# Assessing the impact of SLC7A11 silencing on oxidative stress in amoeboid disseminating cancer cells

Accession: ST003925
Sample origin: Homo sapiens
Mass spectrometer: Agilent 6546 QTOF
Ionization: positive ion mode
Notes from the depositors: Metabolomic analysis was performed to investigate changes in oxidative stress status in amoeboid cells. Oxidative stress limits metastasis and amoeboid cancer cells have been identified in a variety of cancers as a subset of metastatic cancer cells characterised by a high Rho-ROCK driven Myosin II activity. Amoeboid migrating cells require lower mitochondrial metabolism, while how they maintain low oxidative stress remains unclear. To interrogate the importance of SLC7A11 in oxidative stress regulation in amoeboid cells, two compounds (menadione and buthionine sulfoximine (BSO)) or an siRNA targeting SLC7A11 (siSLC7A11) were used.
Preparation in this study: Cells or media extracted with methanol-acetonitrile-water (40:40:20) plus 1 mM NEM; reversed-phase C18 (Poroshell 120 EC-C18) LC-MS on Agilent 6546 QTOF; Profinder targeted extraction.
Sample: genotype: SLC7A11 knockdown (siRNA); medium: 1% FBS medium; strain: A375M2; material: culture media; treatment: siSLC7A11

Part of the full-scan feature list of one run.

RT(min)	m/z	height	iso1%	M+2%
8.84	102.045	1.3e4	-	-
8.84	145.091	1.3e4	-	-
8.84	831.512	1.2e4	49	-
8.84	104.048	1.1e4	-	-
8.84	119.074	1.0e4	-	-
8.84	114.045	9.3e3	-	-
8.84	155.059	9.3e3	-	-
8.84	295.126	8.8e3	-	-
8.84	456.951	8.4e3	-	-
8.84	403.027	8.1e3	36	-
8.84	106.064	7.5e3	-	-
8.84	607.115	7.4e3	43	67
8.84	133.090	7.4e3	-	-
8.84	157.075	6.3e3	-	-
8.86	440.985	9.4e3	-	-
8.88	261.142	3.1e4	-	-
8.88	283.124	1.2e4	-	-
8.88	385.314	1.2e4	-	-
8.89	958.394	1.5e4	80	-
8.89	360.163	9.9e3	-	-
8.89	405.125	9.0e3	-	-
8.89	130.049	8.9e3	-	-
8.89	969.380	7.2e3	83	-
8.89	788.399	7.0e3	42	-
8.89	428.151	6.8e3	-	-
8.89	510.189	5.5e3	-	-
8.91	394.703	2.1e4	43	-
8.91	443.320	1.9e4	28	-
8.91	319.134	1.2e4	-	-
8.91	244.116	1.1e4	-	-
8.91	327.034	1.1e4	-	-
8.91	198.111	1.0e4	-	-
8.91	502.995	8.4e3	-	-
8.91	419.225	7.8e3	-	-
8.91	457.088	6.5e3	-	-
8.93	289.086	1.5e4	21	-
8.93	197.988	8.6e3	-	-
8.93	160.041	8.0e3	-	-
8.93	420.184	7.3e3	-	-
8.93	540.290	7.3e3	-	-
8.94	316.209	3.3e4	18	-
8.94	213.121	2.0e4	-	-
8.94	357.069	1.0e4	-	-
8.96	311.106	1.2e4	34	-
8.96	169.096	1.0e4	-	-
8.96	209.126	7.6e3	-	-
8.96	349.065	7.0e3	-	-
8.96	472.137	6.8e3	-	-
8.98	124.075	2.6e4	11	-
8.98	144.100	2.3e4	-	-
8.98	141.065	2.3e4	-	-
8.98	523.203	2.2e4	35	-
8.98	551.202	2.0e4	-	-
8.98	479.022	1.8e4	23	-
8.98	155.080	1.5e4	-	-
8.98	101.070	1.4e4	-	-
8.98	450.154	1.4e4	-	-
8.98	793.322	1.2e4	-	-
8.98	128.069	1.1e4	-	-
8.98	494.987	1.0e4	-	-
8.98	507.226	1.0e4	-	-
8.98	110.059	9.9e3	-	-
8.98	179.116	9.2e3	-	-
8.98	633.003	9.1e3	-	-
8.98	529.211	8.6e3	-	-
8.98	545.185	8.1e3	-	-
8.98	113.070	7.9e3	-	-
8.98	501.005	7.6e3	-	-
8.98	162.049	7.2e3	-	-
8.98	115.085	6.9e3	-	-
8.98	721.143	6.9e3	40	-
8.98	463.045	6.7e3	-	-
8.98	699.166	6.4e3	-	-
8.98	670.948	6.1e3	-	-
8.98	443.053	5.9e3	-	-
8.98	303.069	5.8e3	-	-
8.98	327.084	5.7e3	-	-
8.98	267.062	5.7e3	-	-
8.99	352.145	1.1e4	-	-
8.99	441.064	8.7e3	-	-
8.99	374.902	7.2e3	-	-
8.99	654.984	6.8e3	-	-
8.99	522.309	5.5e3	-	-
9.01	100.075	6.6e3	-	-
9.01	193.093	6.4e3	-	-
9.03	171.111	1.3e4	-	-
9.03	308.192	7.7e3	-	-
9.03	239.965	6.9e3	-	-
9.03	158.095	6.0e3	-	-
9.04	102.925	2.5e4	-	-
9.04	211.142	2.0e4	19	-
9.04	122.070	1.6e4	-	-
9.04	444.184	1.5e4	-	-
9.04	123.078	8.3e3	-	-
9.04	409.201	5.5e3	-	-
9.06	298.164	6.9e3	-	-
9.08	694.608	7.7e3	-	-
9.09	176.970	2.6e4	-	-
9.09	116.940	2.5e4	-	-
9.09	223.140	1.2e4	-	-
